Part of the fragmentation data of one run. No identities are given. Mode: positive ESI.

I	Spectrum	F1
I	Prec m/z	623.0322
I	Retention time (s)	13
         质荷比         相对强度
     331.951          120
     351.963          135
     393.969          195
     455.989          125
     475.993          189
     477.989          350
     540.004          999
     541.009           98
     558.018          278
     623.031          991

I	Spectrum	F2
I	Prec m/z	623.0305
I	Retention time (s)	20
         质荷比         相对强度
     351.964          108
     393.972          194
     413.973          124
     415.976           92
     455.988          141
     475.992          155
     477.992          351
     540.006          999
     558.024          326
     623.033          930

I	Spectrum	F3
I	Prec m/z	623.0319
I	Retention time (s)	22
         质荷比         相对强度
     351.959          107
     393.969          236
     413.978          138
     455.985          181
     475.993          134
     477.990          296
     540.005          787
     541.011          116
     558.018          386
     623.032          999

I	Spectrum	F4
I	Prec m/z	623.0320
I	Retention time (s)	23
         质荷比         相对强度
     393.969          173
     413.975           74
     415.978           93
     455.980          192
     475.989          225
     477.990          269
     540.006          999
     558.016          355
     559.020           86
     623.032          977

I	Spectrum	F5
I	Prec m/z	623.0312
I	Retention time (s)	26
         质荷比         相对强度
     331.952          170
     393.970          141
     413.973          147
     415.971          212
     455.981          120
     475.994          281
     477.991          199
     540.004          999
     558.014          232
     623.031          958

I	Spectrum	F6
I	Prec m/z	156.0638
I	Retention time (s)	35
         质荷比         相对强度
      78.997           16
      84.040           27
      95.038           34
     112.019           68
     112.038           62
     113.028          219
     140.034           44
     141.041          999
     142.043           33
     156.063           65

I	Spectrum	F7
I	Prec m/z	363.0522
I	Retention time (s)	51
         质荷比         相对强度
     137.059          152
     151.990           81
     166.978          146
     180.994          154
     190.979          135
     208.988          999
     209.994          143
     226.999          682
     237.000           97
     245.009           97

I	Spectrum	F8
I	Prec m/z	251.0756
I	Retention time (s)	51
         质荷比         相对强度
     109.027          245
     109.063           79
     137.058          999
     138.060          111
     187.025           72
     193.016          631
     211.027          395
     226.999           96
     229.036          346
     247.048          109

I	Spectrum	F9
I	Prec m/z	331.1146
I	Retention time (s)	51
         质荷比         相对强度
     137.058          188
     138.062           63
     177.051          999
     178.053           47
     179.028           73
     187.054           54
     193.017           51
     197.039          162
     211.025           84
     215.049          103

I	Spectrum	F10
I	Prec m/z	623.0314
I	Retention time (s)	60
         质荷比         相对强度
     331.953          102
     393.966          145
     415.973          103
     455.987          231
     475.993          118
     477.992          337
     540.006          800
     541.013          145
     558.022          348
     623.032          999

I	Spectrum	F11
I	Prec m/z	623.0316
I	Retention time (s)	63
         质荷比         相对强度
     331.952           86
     393.968          155
     415.977          109
     455.985          135
     475.998          117
     477.991          288
     540.006          628
     541.012          103
     558.017          257
     623.033          999

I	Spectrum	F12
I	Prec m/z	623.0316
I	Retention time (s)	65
         质荷比         相对强度
     289.939          105
     393.965          160
     415.973           93
     455.989          191
     475.990          174
     477.990          438
     540.006          748
     541.001           94
     558.014          320
     623.033          999

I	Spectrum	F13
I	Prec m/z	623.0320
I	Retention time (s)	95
         质荷比         相对强度
     351.955          113
     393.970          149
     413.981          126
     455.984          188
     475.995          164
     477.990          384
     540.007          946
     541.010          124
     558.015          330
     623.032          999

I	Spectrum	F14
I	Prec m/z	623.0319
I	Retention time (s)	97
         质荷比         相对强度
     331.954           82
     351.957           82
     413.976          148
     455.987           97
     475.991          113
     477.988          284
     540.004          795
     541.011           99
     558.018          197
     623.029          999

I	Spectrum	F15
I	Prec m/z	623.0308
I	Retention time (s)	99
         质荷比         相对强度
     393.971          124
     415.969           75
     455.988          196
     457.984           66
     475.996          155
     477.988          285
     540.006          742
     541.005          115
     558.015          231
     623.031          999

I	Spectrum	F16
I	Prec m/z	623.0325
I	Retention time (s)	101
         质荷比         相对强度
     290.930          115
     331.951          119
     393.966          114
     413.974          123
     455.984          222
     475.994          219
     477.992          323
     540.007          999
     558.020          320
     623.033          957

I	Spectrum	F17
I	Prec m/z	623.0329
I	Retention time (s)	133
         质荷比         相对强度
     393.967          130
     413.974           97
     415.974          149
     455.985          129
     475.993          273
     477.990          377
     540.007          999
     541.009          102
     558.018          281
     623.034          952

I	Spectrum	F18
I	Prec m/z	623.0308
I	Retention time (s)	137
         质荷比         相对强度
     331.951          138
     393.977          179
     413.973          195
     415.973          218
     455.986          235
     475.993          211
     477.990          448
     540.006          999
     558.010          301
     623.034          990

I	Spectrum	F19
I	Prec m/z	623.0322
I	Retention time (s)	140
         质荷比         相对强度
     331.954          115
     393.970          147
     413.976          167
     415.967          143
     455.983          152
     475.995          139
     477.990          317
     540.006          846
     558.016          277
     623.032          999

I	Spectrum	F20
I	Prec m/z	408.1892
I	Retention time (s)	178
         质荷比         相对强度
      86.095          999
     120.055          264
     130.048          202
     148.059          846
     225.160           95
     233.140          669
     235.140          149
     242.101          159
     261.134          170
     295.104          205

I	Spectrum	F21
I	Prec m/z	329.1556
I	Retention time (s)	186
         质荷比         相对强度
     123.043          561
     137.022          354
     161.021          402
     163.037          395
     209.059          313
     237.053          946
     255.063          999
     265.050          789
     293.045          251
     311.053          467

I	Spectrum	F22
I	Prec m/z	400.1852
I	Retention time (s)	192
         质荷比         相对强度
     123.083           65
     138.054          277
     142.050           59
     153.063           47
     161.091           48
     169.084          100
     207.111          999
     208.113           77
     301.110           87
     400.185          215

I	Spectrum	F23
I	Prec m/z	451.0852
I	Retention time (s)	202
         质荷比         相对强度
     138.053           98
     205.071           70
     221.127          169
     229.010          116
     267.111           80
     381.072           52
     397.045           72
     407.097          236
     423.095           66
     451.086          999

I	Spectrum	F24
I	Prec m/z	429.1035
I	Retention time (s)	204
         质荷比         相对强度
     120.054          484
     137.022          235
     148.047          220
     161.022          190
     189.017          644
     205.071          999
     207.028          603
     325.153          126
     367.198          106
     385.215          200

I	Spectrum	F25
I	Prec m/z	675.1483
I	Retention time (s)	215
         质荷比         相对强度
     137.056          122
     181.081          111
     193.079          104
     197.078           91
     223.094           94
     297.069          121
     319.057          218
     369.189           91
     379.078          999
     380.081          224

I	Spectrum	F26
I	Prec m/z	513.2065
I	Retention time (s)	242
         质荷比         相对强度
     123.039          169
     315.182          311
     344.169          226
     346.146          970
     347.149          204
     358.200          713
     359.203          153
     360.162          483
     388.158          999
     389.161          274

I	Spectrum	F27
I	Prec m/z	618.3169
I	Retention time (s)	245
         质荷比         相对强度
     123.041          358
     134.095          308
     138.052          999
     166.049          529
     222.110          719
     409.212          715
     477.984          314
     493.267          788
     540.008          805
     618.325          335

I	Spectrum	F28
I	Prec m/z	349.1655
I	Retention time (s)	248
         质荷比         相对强度
     165.054          198
     174.092           79
     176.070          114
     181.050          120
     189.099           89
     200.070          183
     209.045          999
     210.045          178
     218.080          333
     291.159           78

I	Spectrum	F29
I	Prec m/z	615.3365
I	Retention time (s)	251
         质荷比         相对强度
     132.079          197
     148.074          307
     235.130          300
     237.107          999
     237.144          356
     239.087          295
     239.123          614
     274.179          372
     318.169          277
     380.140          378

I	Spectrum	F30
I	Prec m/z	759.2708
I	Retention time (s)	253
         质荷比         相对强度
     123.039          125
     132.078          230
     137.055          113
     209.076          131
     223.094          156
     255.116          104
     267.120          104
     380.138          999
     381.143          312
     381.187          207

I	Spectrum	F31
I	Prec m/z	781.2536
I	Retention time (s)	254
         质荷比         相对强度
     137.055          259
     255.120          309
     339.114          999
     340.117          189
     383.164          283
     383.201          210
     385.182          751
     387.198          313
     396.133          562
     397.139          200

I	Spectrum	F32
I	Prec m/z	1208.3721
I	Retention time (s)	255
         质荷比         相对强度
     339.112           75
     361.094          999
     362.097          231
     418.116          693
     419.119          175
     419.194          212
     420.196           51
     436.126          139
     437.130           36
     715.166           33

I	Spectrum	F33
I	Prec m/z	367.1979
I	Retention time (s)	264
         质荷比         相对强度
     163.037          450
     169.074          792
     170.060          203
     182.095          479
     184.110          227
     196.111          999
     197.116          185
     225.136          333
     237.106          140
     311.138          264

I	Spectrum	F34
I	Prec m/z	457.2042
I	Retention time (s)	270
         质荷比         相对强度
     114.091           69
     121.063           82
     123.039          114
     134.095          999
     137.056          131
     164.079           71
     179.065           78
     181.083           57
     303.174           61
     320.172           54

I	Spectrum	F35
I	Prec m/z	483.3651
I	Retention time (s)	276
         质荷比         相对强度
     137.056           29
     137.095           31
     193.083           37
     221.115           38
     237.109           40
     409.338           36
     421.367          251
     422.368           80
     465.357           99
     483.364          999

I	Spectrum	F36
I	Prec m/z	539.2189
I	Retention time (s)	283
         质荷比         相对强度
     182.096          288
     208.074          491
     341.092          318
     381.085          332
     419.137          454
     436.144          523
     437.149          999
     438.157          355
     449.150          302
     505.214          765

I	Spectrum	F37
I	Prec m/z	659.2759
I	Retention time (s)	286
         质荷比         相对强度
     157.099          162
     203.106          149
     343.107           97
     355.106          164
     371.103          999
     372.105          369
     383.103          281
     438.158          128
     439.167          351
     641.270           88

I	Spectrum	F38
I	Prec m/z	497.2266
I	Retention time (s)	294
         质荷比         相对强度
     123.115          351
     309.075          205
     365.103          262
     408.193          310
     419.184          345
     436.188          999
     437.193          379
     461.196          237
     479.208          388
     480.210          234

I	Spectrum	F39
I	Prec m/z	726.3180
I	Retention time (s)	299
         质荷比         相对强度
     123.041          248
     138.053          999
     166.050          699
     181.082          139
     195.098          136
     222.114          621
     237.109          150
     262.141          213
     311.148          151
     505.215          197

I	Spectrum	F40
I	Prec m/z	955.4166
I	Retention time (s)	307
         质荷比         相对强度
     371.102          292
     383.102          312
     384.104           80
     438.157          161
     439.165          453
     440.169          134
     451.165          275
     452.168           79
     507.227          999
     508.232          336

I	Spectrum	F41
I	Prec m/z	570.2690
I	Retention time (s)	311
         质荷比         相对强度
     123.041          194
     142.049          518
     181.080          181
     197.077          127
     223.094          121
     237.107          167
     240.122          999
     272.200          363
     343.239          138
     371.236          163

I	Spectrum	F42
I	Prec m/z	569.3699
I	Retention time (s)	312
         质荷比         相对强度
     171.111          280
     243.173          219
     272.200          999
     273.202          247
     343.238          548
     371.232          425
     460.140          739
     461.145          269
     529.211          462
     530.217          222

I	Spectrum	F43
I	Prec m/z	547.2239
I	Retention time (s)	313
         质荷比         相对强度
     327.112          172
     355.108          273
     371.103          999
     372.106          196
     383.102          707
     384.106          136
     438.157          391
     439.164          597
     451.166          243
     507.228          414

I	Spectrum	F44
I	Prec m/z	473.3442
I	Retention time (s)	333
         质荷比         相对强度
      95.082           21
      97.064           22
     107.081           26
     123.079           38
     137.057           21
     181.081           22
     209.078           33
     255.121           25
     283.115           21
     473.344          999

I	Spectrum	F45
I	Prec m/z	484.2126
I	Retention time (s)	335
         质荷比         相对强度
     175.036           65
     231.029          101
     246.090           67
     292.093           78
     302.080           95
     320.091          470
     321.095           75
     330.075          104
     348.086          999
     349.090          247

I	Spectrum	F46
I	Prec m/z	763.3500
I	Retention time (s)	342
         质荷比         相对强度
     127.110          192
     151.109          169
     309.076          217
     313.143          413
     331.153          352
     365.140          174
     377.135          999
     378.138          157
     433.202          793
     434.202          262

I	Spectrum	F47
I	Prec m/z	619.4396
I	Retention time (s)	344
         质荷比         相对强度
     123.040           23
     137.055           21
     197.077           19
     209.078           17
     329.157           20
     455.988           15
     477.989           17
     540.000           37
     558.020           20
     619.439          999

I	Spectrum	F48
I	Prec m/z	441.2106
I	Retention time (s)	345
         质荷比         相对强度
      97.062          418
     121.062          515
     123.040          999
     137.056          461
     165.052          375
     209.078          373
     235.129          502
     237.108          664
     255.117          420
     267.119          723

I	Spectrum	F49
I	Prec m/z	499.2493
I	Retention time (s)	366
         质荷比         相对强度
     123.041          999
     137.057          598
     179.067          507
     181.081          710
     195.099          526
     197.079          407
     209.079          683
     223.091          426
     237.108          721
     251.127          459

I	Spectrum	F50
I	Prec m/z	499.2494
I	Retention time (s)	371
         质荷比         相对强度
     123.040          999
     137.056          425
     179.105          369
     181.083          799
     195.100          543
     197.077          380
     235.129          411
     251.127          425
     253.104          356
     267.117          416

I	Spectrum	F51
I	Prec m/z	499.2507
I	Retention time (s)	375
         质荷比         相对强度
     123.040          999
     123.081          329
     137.056          428
     181.082          599
     193.081          329
     195.097          443
     209.078          405
     237.111          451
     251.123          342
     267.119          375

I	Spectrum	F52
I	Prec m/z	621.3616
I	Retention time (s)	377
         质荷比         相对强度
     123.039           46
     193.081           33
     209.074           36
     295.151           36
     393.970           31
     519.293           41
     521.312           80
     540.006           90
     619.442           49
     621.362          999

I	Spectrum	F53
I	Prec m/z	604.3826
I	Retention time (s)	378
         质荷比         相对强度
     123.038            9
     329.155            8
     474.251            9
     492.255            7
     546.304           24
     547.313            7
     548.320           86
     549.320           28
     602.368          184
     604.382          999

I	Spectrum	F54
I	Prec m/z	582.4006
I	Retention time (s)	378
         质荷比         相对强度
     169.049          200
     179.032          279
     209.076          174
     230.116          999
     232.133          606
     248.128          207
     276.123          579
     302.100          342
     304.117          354
     322.130          315

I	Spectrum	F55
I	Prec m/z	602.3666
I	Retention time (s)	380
         质荷比         相对强度
     123.039          189
     137.055          109
     181.081          128
     195.099          155
     209.078          114
     255.117          146
     329.156          206
     353.173          134
     546.309          121
     602.368          999

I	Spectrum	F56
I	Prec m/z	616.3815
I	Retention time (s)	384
         质荷比         相对强度
     123.040          226
     181.083          140
     223.094           97
     237.111          101
     255.121          143
     295.153          122
     329.158          127
     560.316          113
     562.332          256
     616.381          999

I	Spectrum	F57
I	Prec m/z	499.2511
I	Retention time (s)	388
         质荷比         相对强度
     121.059          320
     123.040          999
     123.078          519
     137.055          473
     164.078          331
     181.082          529
     195.097          460
     253.107          380
     255.119          568
     295.152          368

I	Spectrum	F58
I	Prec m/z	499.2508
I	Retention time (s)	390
         质荷比         相对强度
     123.040          999
     137.056          322
     179.068          334
     181.082          778
     193.083          351
     195.098          630
     197.078          319
     237.108          539
     255.120          302
     295.152          356

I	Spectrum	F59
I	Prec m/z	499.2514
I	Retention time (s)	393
         质荷比         相对强度
     121.062          576
     123.041          999
     137.057          702
     181.081          696
     195.097          414
     197.078          385
     209.078          673
     223.094          367
     237.110          594
     255.120          621

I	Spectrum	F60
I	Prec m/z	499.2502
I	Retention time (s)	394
         质荷比         相对强度
     123.040          999
     137.055          651
     181.081          496
     195.096          461
     209.077          550
     223.094          470
     235.129          436
     237.106          860
     253.105          425
     255.122          489

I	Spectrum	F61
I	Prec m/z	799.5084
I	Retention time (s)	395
         质荷比         相对强度
     123.037           49
     137.056           71
     181.082           47
     279.154           98
     407.239          353
     408.244          116
     488.296          328
     489.302           80
     663.409          138
     799.509          999

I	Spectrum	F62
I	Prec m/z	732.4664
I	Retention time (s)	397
         质荷比         相对强度
     123.039            5
     602.334            9
     620.337            6
     674.394            5
     676.404           54
     677.406           17
     730.451           79
     732.466          999

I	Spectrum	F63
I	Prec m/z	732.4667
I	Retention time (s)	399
         质荷比         相对强度
     123.040           13
     197.079            9
     209.078            8
     674.389           31
     675.391           16
     676.403           66
     677.405           22
     678.410            8
     730.451          412
     732.466          999

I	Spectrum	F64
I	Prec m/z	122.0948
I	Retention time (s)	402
         质荷比         相对强度
      77.037           67
      79.053          182
      81.068           27
     105.043           27
     106.062          206
     107.071          166
     120.079          107
     122.095          999

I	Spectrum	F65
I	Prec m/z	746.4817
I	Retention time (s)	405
         质荷比         相对强度
     123.039           81
     137.056           49
     197.076           36
     237.108           37
     255.117           38
     329.159           40
     688.405           37
     690.421           41
     744.466          602
     746.482          999

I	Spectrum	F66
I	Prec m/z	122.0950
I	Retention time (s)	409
         质荷比         相对强度
      77.039           26
      79.053          105
      92.048           38
     105.043          124
     106.064          257
     107.071          199
     120.079          111
     122.095          999

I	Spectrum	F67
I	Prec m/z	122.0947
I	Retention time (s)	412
         质荷比         相对强度
      79.052           93
      81.066           30
      95.078           31
     105.044           68
     106.062          254
     107.048           26
     107.071          225
     120.078          112
     122.094          999

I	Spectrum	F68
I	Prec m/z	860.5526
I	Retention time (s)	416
         质荷比         相对强度
     181.083            8
     804.491           31
     805.496           14
     858.537           79
     860.553          999

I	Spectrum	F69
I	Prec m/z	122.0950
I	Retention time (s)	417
         质荷比         相对强度
      77.035           50
      79.053           81
      80.057           23
      81.070           37
      92.047           20
     105.042          125
     106.064          250
     107.071          150
     120.078          100
     122.095          999

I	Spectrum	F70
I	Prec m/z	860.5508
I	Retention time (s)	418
         质荷比         相对强度
     123.041            8
     137.054            7
     237.108            7
     255.118            7
     802.471           15
     803.480            9
     804.485           34
     805.487           17
     858.535          363
     860.551          999

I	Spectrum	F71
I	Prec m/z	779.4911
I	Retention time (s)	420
         质荷比         相对强度
     123.040           25
     137.054           25
     181.082           25
     209.076           25
     255.121           21
     721.410           25
     722.420           23
     723.426           56
     777.476          560
     779.491          999

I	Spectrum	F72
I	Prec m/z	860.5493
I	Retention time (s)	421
         质荷比         相对强度
     123.041          155
     137.057          103
     181.081           59
     197.078           63
     209.077           59
     255.121           62
     309.166           63
     341.156           60
     858.540          133
     860.551          999

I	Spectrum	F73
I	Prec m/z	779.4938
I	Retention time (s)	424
         质荷比         相对强度
     123.041           84
     137.056           59
     181.083           47
     195.098           52
     209.079           46
     323.147          112
     387.205           39
     723.427           51
     777.479          106
     779.493          999

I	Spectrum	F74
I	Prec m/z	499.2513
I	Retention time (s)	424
         质荷比         相对强度
     123.040          999
     137.055          458
     181.083          739
     193.083          379
     195.098          406
     209.077          394
     223.092          380
     237.108          473
     255.121          504
     295.151          387

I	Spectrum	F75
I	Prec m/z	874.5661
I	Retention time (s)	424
         质荷比         相对强度
     123.041           54
     137.057           64
     181.081           94
     209.078           44
     211.094           50
     255.118           44
     267.120           54
     415.193           85
     872.552          870
     874.564          999

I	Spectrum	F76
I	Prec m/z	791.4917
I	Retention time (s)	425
         质荷比         相对强度
     735.427           45
     736.434           18
     791.492          999

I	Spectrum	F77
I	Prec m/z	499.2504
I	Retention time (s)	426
         质荷比         相对强度
     121.060          282
     123.040          999
     137.055          305
     181.083          559
     195.100          347
     209.075          298
     237.110          594
     255.118          394
     295.150          328
     309.164          292

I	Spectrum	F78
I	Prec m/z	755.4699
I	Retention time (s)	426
         质荷比         相对强度
     123.040           66
     137.054           44
     181.081           67
     184.073           56
     209.080           74
     211.092           56
     237.109           50
     381.188           45
     753.461           60
     755.470          999

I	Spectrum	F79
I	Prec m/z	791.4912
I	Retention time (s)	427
         质荷比         相对强度
     123.041            6
     137.057            6
     255.115            6
     661.354            9
     735.426           53
     736.433           17
     737.431            8
     791.491          999

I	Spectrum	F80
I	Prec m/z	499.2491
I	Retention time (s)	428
         质荷比         相对强度
     123.040          999
     137.056          462
     181.082          702
     195.096          414
     209.078          309
     223.093          328
     237.109          595
     253.105          308
     255.117          411
     295.151          400

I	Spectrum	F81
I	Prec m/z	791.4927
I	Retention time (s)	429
         质荷比         相对强度
     123.040            6
     255.124            5
     661.354            9
     735.430           48
     736.433           17
     737.438            6
     791.492          999

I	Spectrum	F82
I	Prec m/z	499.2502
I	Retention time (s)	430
         质荷比         相对强度
     123.040          999
     137.055          717
     181.082          687
     195.098          679
     197.077          572
     209.076          626
     223.093          722
     237.109          672
     251.125          497
     255.118          636

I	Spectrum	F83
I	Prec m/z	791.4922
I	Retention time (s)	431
         质荷比         相对强度
     123.040           68
     181.082           32
     209.078           37
     223.088           32
     253.104           28
     255.121           60
     387.199           31
     403.192           37
     735.431           50
     791.493          999

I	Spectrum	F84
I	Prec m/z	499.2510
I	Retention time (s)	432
         质荷比         相对强度
     123.041          999
     179.103          346
     181.082          978
     183.064          437
     195.098          553
     197.077          350
     237.108          654
     251.125          366
     255.122          350
     295.150          377

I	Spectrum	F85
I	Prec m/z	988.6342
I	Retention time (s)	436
         质荷比         相对强度
     123.041           13
     137.054            8
     195.098            9
     223.093            7
     237.108            6
     367.174            7
     932.577           17
     933.579           11
     986.617          122
     988.635          999

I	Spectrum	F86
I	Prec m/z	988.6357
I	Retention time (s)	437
         质荷比         相对强度
     123.041           16
     137.055           19
     181.083           13
     209.079           14
     211.094           11
     223.094           14
     253.105           12
     932.569           20
     986.620          241
     988.636          999

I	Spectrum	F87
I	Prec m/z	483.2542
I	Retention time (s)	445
         质荷比         相对强度
     123.041          999
     137.056          391
     177.087          374
     181.083          835
     193.083          478
     209.077          695
     237.107          941
     255.121          419
     267.118          383
     295.148          461

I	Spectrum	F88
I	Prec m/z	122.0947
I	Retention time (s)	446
         质荷比         相对强度
      77.038           39
      79.053          130
      80.048           17
      81.069           35
      94.064           21
     105.043           70
     106.064          199
     107.072          211
     120.079          150
     122.095          999

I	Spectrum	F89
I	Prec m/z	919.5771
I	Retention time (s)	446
         质荷比         相对强度
     123.040           16
     137.055           10
     181.082            8
     197.079           12
     209.076            9
     237.113            9
     415.187            8
     863.517           20
     864.514           15
     919.577          999

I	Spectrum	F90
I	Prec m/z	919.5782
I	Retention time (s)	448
         质荷比         相对强度
     137.057           10
     181.082           13
     195.094            6
     237.109            6
     311.145            6
     499.253            6
     863.514           20
     864.508           10
     917.461            7
     919.576          999

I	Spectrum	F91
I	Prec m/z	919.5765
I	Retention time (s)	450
         质荷比         相对强度
     123.039           15
     181.084           13
     197.077           12
     209.077           14
     253.104           12
     295.152           12
     311.143           10
     407.241           10
     863.513           24
     919.576          999

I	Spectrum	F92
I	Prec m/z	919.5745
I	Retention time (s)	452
         质荷比         相对强度
     123.039           49
     137.055           41
     181.082           58
     195.097           31
     197.077           35
     209.075           35
     267.114           25
     295.147           32
     863.500           27
     919.573          999

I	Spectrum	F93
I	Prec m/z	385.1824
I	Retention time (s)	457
         质荷比         相对强度
     121.060          273
     123.040          738
     137.055          248
     179.068          355
     179.102          194
     181.083          437
     183.060          502
     255.119          999
     383.199          160
     385.183          177

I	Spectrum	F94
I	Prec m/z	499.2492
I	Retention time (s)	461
         质荷比         相对强度
     123.039          999
     137.056          596
     179.066          478
     181.081          949
     197.078          417
     209.076          525
     223.091          445
     237.108          636
     255.118          679
     267.117          440

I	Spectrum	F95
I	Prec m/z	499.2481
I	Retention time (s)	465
         质荷比         相对强度
     123.040          999
     179.066          377
     181.081          739
     195.097          393
     197.078          459
     209.076          450
     223.091          359
     237.111          739
     251.123          343
     255.120          350

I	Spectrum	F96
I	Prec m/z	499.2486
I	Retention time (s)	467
         质荷比         相对强度
     123.039          999
     137.055          348
     181.082          730
     197.075          293
     209.077          305
     223.092          307
     237.106          425
     255.117          465
     267.118          271
     369.185          272

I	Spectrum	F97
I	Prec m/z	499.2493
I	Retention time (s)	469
         质荷比         相对强度
     123.040          999
     137.056          439
     179.103          382
     181.082          678
     193.081          344
     195.098          440
     197.076          368
     209.076          394
     221.110          343
     237.107          559

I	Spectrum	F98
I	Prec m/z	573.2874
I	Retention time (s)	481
         质荷比         相对强度
     123.041          999
     137.056          625
     181.083          638
     183.060          411
     195.098          622
     197.078          704
     237.108          374
     255.118          521
     329.154          598
     571.504          957

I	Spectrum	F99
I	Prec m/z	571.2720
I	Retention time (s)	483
         质荷比         相对强度
     123.040          999
     137.055          743
     181.081          562
     195.098          416
     197.077          500
     209.077          572
     223.091          359
     255.119          436
     325.162          349
     329.157          385

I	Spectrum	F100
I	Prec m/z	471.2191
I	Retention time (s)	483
         质荷比         相对强度
     123.040          536
     137.053          320
     179.066          384
     181.082          400
     197.078          444
     209.076          999
     223.092          357
     255.120          439
     267.120          486
     281.137          265

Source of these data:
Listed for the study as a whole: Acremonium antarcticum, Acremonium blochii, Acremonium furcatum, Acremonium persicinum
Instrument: impact HD
Preparation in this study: Fungi grown on Cheerios-based medium, extracted, analysed by LC-MS/MS on a Bruker impact HD QTOF.
Study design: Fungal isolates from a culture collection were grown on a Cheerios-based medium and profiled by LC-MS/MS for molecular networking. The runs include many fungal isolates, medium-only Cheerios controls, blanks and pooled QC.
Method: LC-MS/MS, Bruker impact HD
Medium: Cheerios-based medium
Data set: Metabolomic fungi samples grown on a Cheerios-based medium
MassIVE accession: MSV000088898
